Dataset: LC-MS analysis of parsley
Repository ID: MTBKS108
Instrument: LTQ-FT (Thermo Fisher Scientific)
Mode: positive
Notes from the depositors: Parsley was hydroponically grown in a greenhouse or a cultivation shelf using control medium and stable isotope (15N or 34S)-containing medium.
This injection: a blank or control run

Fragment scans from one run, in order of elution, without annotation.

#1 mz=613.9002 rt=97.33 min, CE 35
596.5393 (80), 595.5760 (100), 577.2364 (20), 569.2823 (40), 553.2899 (32), 551.5356 (21), 539.4655 (32), 537.2129 (23), 525.3978 (53), 507.1959 (35), 483.3083 (21), 481.3621 (28), 453.2000 (24), 445.1980 (19), 425.4349 (26), 411.2646 (22), 399.0503 (31), 377.3300 (20), 369.2817 (19), 367.2317 (28), 325.2954 (30), 225.0964 (20)

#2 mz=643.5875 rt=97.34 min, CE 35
627.6512 (73), 626.4807 (100), 609.2349 (49), 608.4290 (41), 591.2234 (21), 587.6404 (17), 586.4078 (27), 573.2778 (16), 557.5322 (31), 556.4678 (19), 549.8992 (15), 516.5298 (16), 512.3095 (24), 459.3152 (34), 457.4312 (22), 452.3793 (20), 413.1327 (17), 411.1748 (16), 395.3863 (22), 375.4191 (16), 361.3057 (16), 342.0829 (20)

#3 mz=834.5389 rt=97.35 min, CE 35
817.6990 (12), 817.0571 (91), 799.4304 (40), 781.4202 (25), 774.3349 (13), 773.1562 (10), 763.1094 (11), 746.3099 (5), 620.7745 (6), 591.4485 (70), 590.7178 (15), 573.5436 (100), 561.2720 (27), 543.6602 (6), 539.2644 (53), 486.7722 (9), 465.1846 (14), 356.2349 (6), 354.9601 (7), 335.2873 (43), 313.3710 (57), 261.2672 (17)

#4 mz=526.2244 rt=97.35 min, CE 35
509.3560 (52), 508.3389 (100), 507.4061 (94), 495.4005 (30), 483.2576 (36), 479.5314 (14), 466.3221 (36), 465.2133 (23), 453.9593 (30), 426.2797 (15), 414.3320 (31), 410.3361 (34), 386.0596 (15), 354.3112 (43), 353.3169 (24), 336.8022 (23), 271.1000 (23), 266.1757 (21), 239.2029 (15), 237.1581 (15), 215.2691 (17), 194.0981 (16)

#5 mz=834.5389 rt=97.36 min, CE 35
818.3585 (100), 817.5135 (47), 800.2777 (18), 789.5660 (19), 775.5765 (26), 705.4101 (12), 663.4934 (13), 649.7084 (17), 592.4177 (31), 591.5373 (30), 590.6005 (18), 577.3708 (19), 574.4338 (79), 562.4644 (15), 540.2975 (33), 539.1605 (13), 517.5157 (15), 506.2735 (15), 335.1954 (36), 314.3924 (36), 313.3797 (37), 261.3000 (20)

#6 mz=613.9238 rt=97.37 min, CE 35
604.7474 (14), 596.4144 (45), 595.3223 (100), 578.3293 (36), 567.4443 (11), 564.1650 (11), 555.2927 (22), 540.3289 (11), 539.3366 (25), 507.1592 (11), 491.5267 (11), 483.3770 (13), 481.5070 (12), 457.4891 (11), 439.4265 (17), 369.2575 (11), 367.2722 (16), 341.2564 (12), 327.1937 (15), 325.1154 (11), 309.1778 (12), 255.1722 (12)

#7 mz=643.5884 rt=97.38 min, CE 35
627.3217 (67), 626.5657 (100), 608.4798 (43), 601.4777 (15), 599.5306 (15), 587.4772 (12), 586.3552 (24), 584.6874 (17), 565.1356 (16), 557.3258 (32), 498.3766 (14), 459.3612 (35), 451.4483 (15), 442.5164 (18), 438.0794 (15), 389.1429 (13), 387.0651 (16), 368.3881 (17), 363.1895 (14), 352.3973 (14), 323.3007 (14), 197.1786 (13)

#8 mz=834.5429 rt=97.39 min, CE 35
817.5160 (73), 816.8638 (100), 804.6295 (8), 799.3502 (44), 781.5238 (19), 774.7461 (24), 745.4590 (12), 627.5518 (8), 601.5877 (7), 591.3955 (83), 573.5234 (95), 561.2055 (45), 543.1857 (7), 539.3127 (58), 464.8694 (14), 355.1851 (12), 353.3671 (7), 335.3065 (44), 331.1827 (9), 317.3791 (13), 313.3220 (63), 261.1574 (11)

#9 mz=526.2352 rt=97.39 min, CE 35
509.3906 (25), 508.4194 (100), 507.6172 (51), 491.6670 (15), 478.0112 (16), 477.3065 (17), 469.4384 (11), 466.2233 (33), 452.1410 (19), 445.2815 (20), 438.3088 (11), 437.6721 (14), 425.2210 (13), 410.3483 (12), 396.2217 (11), 381.3571 (14), 339.3074 (14), 320.3377 (18), 310.9287 (15), 295.1218 (12), 280.2213 (17), 272.1379 (15)

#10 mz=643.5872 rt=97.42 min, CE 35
626.6234 (43), 625.4873 (100), 611.2781 (14), 608.3451 (13), 583.5856 (38), 569.4355 (47), 556.2156 (13), 547.6355 (11), 545.4345 (18), 543.4254 (14), 513.2051 (26), 483.3019 (20), 455.2888 (17), 451.2828 (16), 411.1292 (16), 339.1624 (12), 337.1666 (14), 333.3584 (12), 311.2592 (11), 277.3073 (21), 253.1630 (14), 190.9899 (12)

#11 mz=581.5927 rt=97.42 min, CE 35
564.5082 (30), 563.3719 (100), 535.3228 (18), 523.3580 (43), 522.3494 (24), 521.3360 (63), 507.2874 (38), 493.0887 (35), 479.2552 (33), 477.2087 (31), 449.2811 (21), 435.3112 (18), 433.3232 (22), 421.2477 (18), 411.3771 (17), 409.3854 (25), 377.2725 (17), 367.2654 (18), 363.3657 (26), 351.3739 (25), 335.1876 (29), 321.3389 (21)

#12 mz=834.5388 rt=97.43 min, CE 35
817.1220 (100), 815.7259 (6), 799.4185 (25), 781.2349 (7), 763.3917 (7), 756.8047 (5), 745.7045 (7), 720.7417 (5), 591.4865 (45), 590.8117 (18), 573.4545 (63), 561.3217 (23), 539.2390 (36), 507.4589 (5), 487.2432 (6), 469.3178 (5), 443.5117 (6), 407.3523 (5), 353.2455 (6), 335.3039 (25), 313.3205 (37), 243.1849 (8)

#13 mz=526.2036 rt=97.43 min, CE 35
509.3088 (19), 508.2896 (100), 507.3362 (48), 491.3569 (19), 490.4310 (16), 489.3660 (28), 483.3120 (12), 467.3552 (15), 466.3970 (17), 448.4720 (13), 438.4343 (17), 434.2867 (14), 419.5129 (10), 376.3389 (10), 365.1544 (26), 341.0270 (11), 326.3339 (15), 292.2041 (14), 279.9790 (14), 265.2247 (13), 236.2431 (10), 235.0909 (12)

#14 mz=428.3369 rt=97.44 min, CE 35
420.9856 (20), 410.9953 (44), 410.2303 (100), 393.1400 (23), 387.3412 (31), 379.4084 (19), 365.0767 (9), 354.3265 (32), 317.3508 (9), 311.3242 (11), 309.7915 (33), 302.1143 (10), 298.0457 (23), 296.3461 (15), 270.3094 (9), 266.9542 (26), 260.2775 (11), 228.0606 (15), 226.8687 (13), 220.2590 (8), 178.7934 (10), 152.1572 (15)

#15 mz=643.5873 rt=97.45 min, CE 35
626.4810 (30), 625.6075 (100), 611.4683 (30), 607.3441 (19), 599.5167 (25), 592.2964 (20), 585.3825 (34), 583.4051 (71), 571.3029 (19), 569.3408 (23), 564.8989 (14), 555.5941 (19), 525.5311 (26), 497.8505 (19), 481.2775 (11), 456.2569 (16), 377.3377 (20), 361.0377 (12), 357.2181 (17), 339.4197 (16), 323.2015 (15), 204.8832 (13)

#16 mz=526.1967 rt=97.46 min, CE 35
509.2144 (39), 508.3089 (100), 507.2342 (60), 496.4034 (13), 495.3937 (16), 489.5950 (16), 479.9323 (17), 467.4482 (27), 465.8688 (35), 452.3444 (36), 451.0776 (34), 422.9921 (17), 393.7460 (14), 391.3103 (14), 382.3922 (22), 352.9693 (15), 335.9995 (18), 295.1269 (26), 294.2841 (18), 262.1443 (22), 251.1224 (27), 211.8589 (37)

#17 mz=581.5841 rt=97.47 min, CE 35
564.5590 (17), 563.4802 (100), 545.3245 (27), 537.5437 (14), 521.4465 (61), 519.2928 (21), 493.3941 (18), 481.2540 (16), 465.1805 (12), 463.3942 (18), 461.2822 (18), 451.2230 (22), 437.3041 (11), 421.4272 (22), 419.4126 (13), 395.3830 (11), 393.3466 (20), 361.2481 (21), 349.3135 (22), 282.2307 (12), 237.1797 (17), 193.0548 (14)

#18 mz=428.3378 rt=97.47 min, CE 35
411.2218 (66), 410.1913 (100), 409.0891 (36), 386.4485 (18), 383.3798 (19), 379.1310 (34), 361.1623 (16), 356.7161 (26), 354.3167 (19), 340.2398 (36), 338.9973 (13), 316.1262 (33), 315.2512 (33), 298.1490 (16), 297.2033 (22), 296.1977 (20), 284.3393 (27), 270.1436 (31), 269.3191 (16), 253.7603 (20), 209.0090 (26), 182.2335 (13)

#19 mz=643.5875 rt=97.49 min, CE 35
626.5560 (13), 625.5639 (100), 612.9609 (17), 608.3621 (14), 607.4030 (14), 602.1260 (22), 599.2545 (21), 597.5684 (14), 583.5212 (16), 569.5970 (16), 565.3930 (15), 531.5656 (20), 513.5375 (28), 511.3209 (16), 483.5370 (14), 473.4420 (13), 437.1893 (17), 351.2966 (15), 349.1977 (13), 341.1440 (14), 291.3458 (14), 267.1785 (14)

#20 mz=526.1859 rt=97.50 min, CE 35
508.4234 (100), 507.3497 (76), 494.2972 (28), 490.5436 (56), 489.4047 (40), 480.4706 (44), 468.4477 (27), 467.5559 (85), 454.8398 (22), 389.2314 (36), 380.1689 (19), 379.3082 (33), 353.3092 (21), 335.2568 (23), 313.1689 (48), 251.2045 (45), 221.0982 (20), 203.0515 (23), 197.0846 (25), 177.0512 (23), 175.1429 (33), 171.1672 (21)

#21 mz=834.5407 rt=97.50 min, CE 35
818.3884 (82), 817.6009 (100), 800.5075 (26), 799.5195 (13), 782.3757 (12), 775.4222 (69), 761.6559 (21), 747.4814 (18), 705.4477 (13), 644.4077 (17), 592.4195 (49), 591.5954 (38), 574.5090 (61), 573.6101 (28), 562.3130 (20), 561.2390 (26), 540.3431 (22), 539.3356 (31), 461.4614 (13), 336.1725 (12), 335.3174 (20), 313.1918 (34)

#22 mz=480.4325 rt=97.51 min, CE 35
463.4109 (60), 462.3735 (100), 450.3095 (9), 444.6528 (33), 439.3701 (9), 437.1458 (8), 422.2210 (30), 421.4002 (15), 420.2692 (74), 419.2863 (19), 393.3058 (33), 392.2632 (8), 382.2306 (16), 378.0309 (15), 377.1684 (11), 374.4042 (8), 363.3288 (14), 355.0621 (9), 322.3722 (10), 296.7921 (14), 281.0575 (9), 221.1736 (9)

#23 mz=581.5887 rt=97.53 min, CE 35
564.4179 (14), 563.2556 (100), 545.2665 (16), 535.8953 (11), 535.2635 (17), 523.4100 (22), 521.4067 (58), 519.2515 (11), 507.2900 (16), 493.4499 (25), 481.4343 (11), 479.2443 (37), 465.1260 (20), 451.1808 (20), 435.2202 (19), 433.3790 (13), 423.2841 (10), 407.3326 (16), 367.1581 (24), 351.7469 (14), 306.9965 (16), 279.1732 (15)

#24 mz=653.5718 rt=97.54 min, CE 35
636.5810 (16), 635.6550 (100), 635.0527 (40), 617.6383 (21), 607.0689 (19), 599.6123 (13), 595.1359 (13), 593.5416 (17), 579.3129 (15), 565.6094 (22), 523.5153 (21), 421.2864 (11), 409.3392 (14), 401.1561 (30), 395.2609 (12), 393.2219 (15), 391.2678 (12), 387.1309 (20), 383.3262 (55), 355.2290 (18), 325.1368 (12), 323.2642 (24)

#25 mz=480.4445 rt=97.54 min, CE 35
463.4332 (52), 462.3651 (100), 444.1561 (11), 421.1341 (7), 420.2792 (18), 419.3574 (10), 418.1529 (8), 407.3224 (9), 393.2721 (15), 392.2256 (17), 391.2990 (10), 381.0280 (11), 364.0876 (17), 350.1263 (10), 333.6895 (12), 325.1325 (7), 323.3512 (11), 315.0744 (8), 310.1085 (8), 309.3790 (8), 295.2438 (8), 169.1144 (9)

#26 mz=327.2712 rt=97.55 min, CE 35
310.1684 (100), 282.2963 (4), 250.2708 (5)

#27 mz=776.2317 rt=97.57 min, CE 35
758.5268 (49), 757.6031 (39), 740.6327 (73), 729.4369 (23), 718.6066 (23), 717.3990 (22), 716.4552 (49), 715.5118 (100), 701.2870 (23), 688.6437 (30), 687.6341 (44), 518.6660 (21), 510.4316 (21), 506.4388 (23), 502.7247 (36), 444.9814 (49), 441.3739 (28), 428.9871 (85), 370.9188 (37), 359.1107 (21), 355.0299 (42), 281.0955 (55)

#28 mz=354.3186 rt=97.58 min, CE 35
336.2059 (100), 331.0533 (8), 313.2852 (30)

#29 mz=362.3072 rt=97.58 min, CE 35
345.1359 (52), 344.3546 (100), 331.1507 (18), 328.2862 (13), 327.1897 (26), 326.0174 (11), 321.3230 (9), 318.1841 (40), 313.0871 (27), 309.3800 (26), 286.2247 (10), 274.1810 (15), 267.2281 (9), 255.1966 (17), 250.1429 (20), 216.9798 (11), 209.0414 (22), 205.1918 (14), 179.8636 (9), 169.0685 (9), 163.1064 (11), 134.1523 (14)

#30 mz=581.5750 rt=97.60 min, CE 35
563.4512 (100), 535.5932 (10), 523.2368 (15), 521.2326 (43), 507.3810 (18), 493.2973 (28), 477.4016 (10), 451.1883 (14), 449.5386 (18), 439.3436 (10), 435.2515 (8), 423.4397 (12), 421.2650 (8), 413.2259 (8), 409.3344 (15), 393.3299 (13), 389.3115 (9), 363.3290 (11), 349.4338 (9), 307.0961 (10), 295.2232 (10), 283.2440 (12)

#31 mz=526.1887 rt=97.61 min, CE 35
508.4676 (100), 507.3017 (81), 489.3718 (19), 482.4155 (15), 479.7568 (14), 467.6691 (48), 466.3373 (18), 465.3938 (28), 449.4380 (13), 448.4357 (15), 437.7001 (12), 436.3489 (13), 407.1788 (18), 395.2725 (17), 389.3797 (13), 362.6664 (35), 337.2070 (12), 324.3527 (14), 288.2039 (13), 285.2177 (13), 279.1493 (20), 242.9176 (14)

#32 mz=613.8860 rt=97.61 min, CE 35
596.4489 (54), 595.5610 (100), 578.0251 (11), 555.4812 (19), 554.3692 (9), 553.3695 (30), 521.4433 (18), 483.1996 (14), 481.0935 (10), 469.2819 (17), 439.2076 (25), 425.3279 (18), 411.4097 (14), 409.1786 (11), 405.2272 (17), 387.1959 (10), 383.7194 (35), 367.3806 (14), 351.3875 (14), 325.1553 (9), 295.0681 (9), 237.2340 (10)

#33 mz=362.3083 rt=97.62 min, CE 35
344.8637 (41), 344.1201 (100), 330.9723 (29), 330.2005 (9), 319.9872 (14), 304.0471 (14), 302.2999 (18), 300.1072 (9), 298.1951 (13), 289.2639 (16), 288.0843 (16), 284.7634 (12), 275.3039 (8), 269.1832 (7), 266.8577 (7), 239.0042 (15), 223.2845 (14), 222.1065 (11), 209.0621 (7), 195.0411 (7), 181.0795 (16), 140.9979 (7)

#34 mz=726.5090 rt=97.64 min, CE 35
709.4886 (49), 708.6026 (100), 707.6846 (23), 697.8908 (11), 695.4073 (21), 691.0851 (43), 679.9434 (12), 673.4428 (17), 666.4574 (16), 665.7552 (10), 663.6154 (18), 654.6337 (11), 652.0455 (24), 625.0854 (13), 603.1887 (15), 597.5389 (92), 572.4133 (11), 507.3197 (15), 459.3580 (15), 367.2504 (10), 364.2076 (17), 254.8841 (11)

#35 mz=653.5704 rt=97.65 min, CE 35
636.4898 (9), 635.5651 (100), 617.3733 (11), 594.6501 (7), 593.5475 (20), 579.4305 (9), 575.2674 (7), 495.2766 (10), 481.2613 (8), 443.2975 (10), 431.2127 (7), 400.9576 (10), 389.2004 (7), 387.2628 (8), 385.2789 (10), 383.4027 (45), 355.3989 (9), 333.1626 (13), 327.3072 (9), 323.2103 (11), 265.3003 (7), 215.1419 (10)

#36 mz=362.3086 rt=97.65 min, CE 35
362.3108 (88), 347.2072 (33), 345.3898 (100), 334.3173 (26), 330.6774 (90), 327.3037 (41), 319.1989 (31), 318.2282 (90), 317.0400 (46), 316.1457 (25), 313.0479 (33), 312.2321 (26), 305.1530 (93), 299.0278 (39), 295.0688 (42), 294.2295 (32), 274.0910 (71), 253.0172 (33), 246.1926 (49), 237.0955 (36), 213.1485 (39), 173.0701 (38)

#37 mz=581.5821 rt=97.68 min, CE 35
564.5117 (32), 563.3647 (100), 545.3961 (26), 543.3612 (8), 537.3130 (11), 535.4412 (15), 523.3547 (16), 521.3821 (63), 519.3140 (14), 493.4167 (26), 489.3193 (9), 461.4329 (10), 435.2519 (9), 423.3712 (10), 409.1785 (17), 407.2602 (12), 387.3373 (9), 367.3512 (11), 337.1569 (11), 293.2457 (13), 283.1587 (12), 282.3293 (45)

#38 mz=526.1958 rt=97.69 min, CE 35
508.9751 (53), 508.1160 (39), 507.1723 (100), 494.3576 (20), 489.0615 (25), 477.3240 (21), 468.9559 (32), 468.2355 (28), 466.4576 (22), 465.7119 (34), 437.4246 (22), 423.6708 (28), 393.2436 (42), 378.7713 (21), 367.1572 (26), 335.1367 (23), 330.2362 (20), 325.2151 (23), 312.2256 (29), 295.1320 (32), 237.1221 (29), 195.1333 (24)

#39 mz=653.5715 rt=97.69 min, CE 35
636.2086 (17), 635.4753 (100), 617.6634 (11), 609.1433 (10), 595.5968 (10), 593.3174 (31), 579.4580 (19), 565.2385 (16), 535.4698 (10), 523.1850 (15), 467.3037 (10), 409.2453 (13), 407.4089 (9), 401.3203 (12), 383.3719 (53), 361.1718 (15), 355.3695 (18), 333.2933 (12), 327.0912 (10), 325.1359 (8), 271.2614 (13), 265.2774 (14)

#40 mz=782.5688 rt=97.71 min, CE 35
765.5622 (100), 760.0016 (29), 739.3729 (39), 730.2520 (43), 725.8523 (35), 723.4919 (23), 722.1365 (21), 721.5012 (42), 716.4882 (22), 679.5157 (32), 676.7978 (21), 653.2603 (23), 651.7648 (24), 577.5172 (19), 574.8025 (19), 553.0763 (34), 520.9157 (25), 509.4222 (21), 491.3492 (19), 439.2452 (54), 431.3777 (18), 421.4958 (18)

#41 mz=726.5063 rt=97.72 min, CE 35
709.6077 (17), 708.8671 (67), 707.9095 (18), 691.2281 (17), 682.2371 (12), 680.8486 (11), 677.4698 (13), 672.9300 (13), 654.7088 (13), 641.4659 (9), 617.4476 (12), 597.4609 (100), 576.3152 (9), 569.5888 (14), 538.4429 (11), 524.0456 (9), 508.5358 (9), 455.2592 (8), 408.3701 (14), 372.9534 (9), 371.2488 (15), 359.3408 (8)

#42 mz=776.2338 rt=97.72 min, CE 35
759.2897 (46), 758.4478 (41), 757.5738 (100), 740.9243 (15), 740.0582 (33), 730.6643 (22), 715.5475 (59), 713.6147 (17), 684.7971 (20), 673.4445 (17), 671.4562 (14), 590.7341 (15), 573.3900 (16), 534.2816 (15), 505.4991 (12), 502.9280 (73), 429.1489 (31), 425.2977 (23), 385.1148 (15), 355.2621 (38), 333.8423 (13), 281.0967 (73)

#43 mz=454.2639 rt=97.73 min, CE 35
436.3217 (100), 435.4322 (57), 423.2094 (27), 413.4229 (7), 411.4116 (8), 408.0358 (21), 396.6561 (23), 394.1756 (29), 380.2221 (26), 366.2522 (12), 365.0949 (10), 354.3046 (14), 350.9951 (7), 324.1242 (11), 321.2689 (11), 318.2286 (12), 286.1453 (11), 280.9805 (8), 252.9630 (8), 251.9279 (8), 177.0946 (15), 167.1457 (11)

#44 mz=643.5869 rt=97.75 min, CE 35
627.3625 (83), 626.4760 (100), 609.3670 (85), 608.5135 (67), 591.0889 (22), 587.4130 (58), 586.0972 (35), 584.3398 (17), 583.1854 (35), 577.2370 (27), 570.5735 (22), 539.1926 (19), 512.2047 (23), 508.3819 (18), 467.2663 (17), 459.3421 (29), 458.6832 (20), 427.2291 (27), 391.3587 (26), 372.7305 (19), 360.0856 (17), 323.3096 (15)

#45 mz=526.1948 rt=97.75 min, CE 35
509.2032 (27), 508.4285 (51), 507.5449 (100), 498.4485 (22), 494.7474 (9), 480.5341 (10), 477.4886 (10), 468.2811 (12), 466.4517 (16), 465.6575 (17), 463.5515 (10), 449.6862 (14), 438.8175 (11), 427.2166 (11), 365.2988 (16), 354.3067 (13), 353.3039 (16), 327.2391 (13), 307.2551 (12), 269.8658 (16), 208.9681 (9), 165.0787 (10)

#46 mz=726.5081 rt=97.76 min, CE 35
709.3606 (89), 708.3923 (83), 695.3861 (11), 680.3253 (14), 673.3583 (20), 658.5066 (12), 653.8090 (12), 652.5113 (20), 641.5808 (12), 637.6539 (20), 636.4858 (11), 626.6005 (13), 597.4925 (100), 578.0701 (15), 536.3516 (12), 523.6786 (15), 500.1623 (14), 466.6633 (19), 455.5289 (16), 427.1268 (18), 387.3067 (16), 367.0808 (11)

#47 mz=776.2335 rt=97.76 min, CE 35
759.1140 (86), 758.4692 (100), 757.5809 (70), 745.3870 (33), 740.6186 (61), 717.5031 (44), 715.5994 (39), 714.8477 (32), 713.5915 (29), 676.2607 (32), 669.5892 (29), 657.7905 (54), 643.9487 (32), 601.3966 (29), 593.5933 (26), 587.2421 (36), 531.2672 (33), 529.2725 (31), 502.9351 (75), 444.9941 (35), 355.0672 (41), 281.1009 (48)

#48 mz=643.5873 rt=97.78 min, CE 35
628.3898 (27), 627.2666 (100), 626.2231 (96), 609.1686 (55), 601.5717 (30), 598.4832 (23), 594.8099 (18), 593.3051 (28), 591.4383 (19), 584.5097 (42), 572.5521 (18), 569.2956 (29), 545.4006 (20), 523.4121 (24), 484.4057 (26), 477.2826 (18), 463.5305 (35), 437.1387 (25), 433.1842 (23), 426.6882 (22), 339.1678 (30), 251.2649 (18)

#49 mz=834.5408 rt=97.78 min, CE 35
817.4136 (78), 816.7742 (52), 800.0426 (12), 799.3165 (29), 781.2572 (5), 748.2435 (5), 745.1089 (4), 732.8033 (5), 681.5691 (5), 608.1157 (6), 591.4008 (100), 589.2842 (5), 573.4424 (95), 561.3105 (26), 539.3181 (36), 444.3340 (6), 335.2054 (31), 317.3343 (4), 313.3283 (62), 233.2471 (4)

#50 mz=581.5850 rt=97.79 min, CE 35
564.3990 (30), 563.3373 (100), 547.0847 (9), 545.4047 (9), 535.4105 (23), 523.2684 (18), 521.2596 (40), 519.4822 (14), 507.2171 (20), 493.3843 (32), 477.3298 (11), 461.2805 (10), 435.3762 (16), 423.1246 (9), 411.2453 (13), 379.2811 (13), 365.1981 (9), 363.1941 (8), 359.3700 (9), 335.3541 (9), 324.8772 (10), 282.2756 (68)

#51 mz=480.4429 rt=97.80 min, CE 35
463.1604 (40), 462.3608 (100), 444.4871 (9), 437.2744 (13), 434.1720 (12), 423.3155 (19), 422.4998 (17), 419.1968 (11), 406.0244 (16), 404.3538 (12), 392.2271 (9), 390.0635 (14), 374.4427 (8), 365.2266 (21), 351.4055 (8), 349.1846 (9), 338.1910 (8), 335.9199 (11), 317.2303 (21), 294.1325 (10), 293.1326 (12), 153.1778 (10)

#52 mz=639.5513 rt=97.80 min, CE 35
622.3235 (13), 621.4102 (100), 611.5384 (22), 607.2137 (11), 579.5926 (9), 577.6203 (10), 565.4106 (21), 551.4857 (11), 467.3179 (10), 451.2535 (10), 425.3831 (8), 389.4106 (58), 388.3224 (8), 387.1088 (19), 377.3938 (11), 371.1246 (9), 349.3424 (8), 327.2470 (8), 311.3257 (27), 295.2759 (8), 284.2245 (17), 283.3291 (25)

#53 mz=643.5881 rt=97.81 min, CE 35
627.1753 (47), 626.4292 (100), 616.0040 (12), 609.5067 (23), 608.7943 (18), 595.1559 (17), 591.5096 (17), 586.5872 (38), 575.4014 (13), 562.3970 (13), 557.6351 (16), 556.3573 (19), 514.1970 (13), 459.4235 (16), 453.3485 (10), 447.3846 (13), 440.4505 (10), 411.1660 (15), 389.2915 (14), 378.2150 (11), 355.1673 (28), 299.0054 (15)

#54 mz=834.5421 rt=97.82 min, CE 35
817.4532 (100), 816.7889 (61), 799.5130 (27), 798.5582 (9), 781.1987 (15), 774.5750 (9), 772.8006 (5), 744.9133 (8), 591.3560 (64), 589.5954 (6), 574.3831 (4), 573.4448 (71), 561.1608 (28), 539.3073 (25), 528.7161 (5), 335.2379 (38), 313.2791 (49), 299.2553 (4), 261.2777 (10), 245.2455 (6)

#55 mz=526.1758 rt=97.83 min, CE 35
509.2880 (60), 508.2974 (27), 507.3495 (100), 497.5124 (24), 489.3960 (39), 480.2996 (22), 467.4148 (29), 465.5566 (54), 419.2739 (20), 407.3884 (40), 405.4928 (18), 379.3204 (39), 366.3245 (18), 353.3320 (43), 348.9844 (24), 323.2510 (21), 295.2886 (31), 293.2999 (27), 289.2308 (22), 279.0223 (49), 266.3069 (18), 255.2459 (18)

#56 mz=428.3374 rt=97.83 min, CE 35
412.2929 (7), 411.1934 (53), 410.2587 (100), 409.1975 (36), 397.2023 (10), 385.4604 (11), 379.1773 (16), 370.3778 (11), 355.8258 (9), 337.1050 (13), 322.3562 (8), 315.8904 (20), 315.1014 (10), 313.1038 (13), 302.1243 (11), 272.0670 (9), 269.0353 (13), 260.0330 (15), 238.1223 (9), 237.2217 (11), 212.0656 (11), 159.8089 (21)

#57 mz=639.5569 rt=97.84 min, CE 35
621.4993 (100), 611.4860 (10), 603.6503 (9), 579.4185 (18), 565.3896 (25), 563.2869 (9), 561.4141 (9), 547.1979 (9), 509.2289 (8), 479.2995 (8), 465.3464 (9), 423.2271 (8), 406.7579 (22), 389.2678 (52), 387.2902 (10), 377.2073 (12), 371.3363 (15), 351.3961 (11), 311.3600 (44), 309.2401 (10), 284.2830 (20), 205.0027 (8)

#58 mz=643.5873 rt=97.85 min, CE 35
626.3125 (49), 625.3792 (100), 611.3738 (20), 608.3596 (30), 607.1242 (46), 599.5336 (22), 597.1320 (22), 585.5750 (16), 583.5800 (23), 569.4997 (16), 567.4405 (21), 555.5411 (23), 513.4952 (17), 511.1981 (20), 495.9451 (23), 467.3023 (19), 455.3720 (30), 379.2125 (26), 313.3455 (17), 311.0691 (18), 307.3635 (23), 265.1969 (23)

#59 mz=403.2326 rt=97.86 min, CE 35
386.2709 (5), 385.2518 (20), 384.1975 (9), 367.2543 (13), 360.9388 (20), 345.2869 (8), 341.3977 (4), 329.1974 (100), 327.3777 (9), 315.3915 (5), 311.2998 (8), 295.2521 (5), 287.1115 (5), 272.9279 (12), 271.1075 (15), 255.1425 (38), 237.0750 (7), 219.0733 (7), 197.1002 (18), 153.1022 (9), 136.9753 (9)

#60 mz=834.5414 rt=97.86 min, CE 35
817.2916 (100), 816.6243 (54), 799.5714 (56), 781.4623 (19), 776.6937 (9), 774.6504 (14), 772.8781 (7), 763.5649 (7), 745.4845 (9), 736.1382 (6), 608.3109 (11), 602.7389 (8), 591.3808 (66), 590.6984 (16), 573.5666 (89), 561.3542 (20), 539.1713 (38), 517.3091 (10), 355.0016 (7), 335.3626 (66), 313.3172 (51), 261.2827 (20)
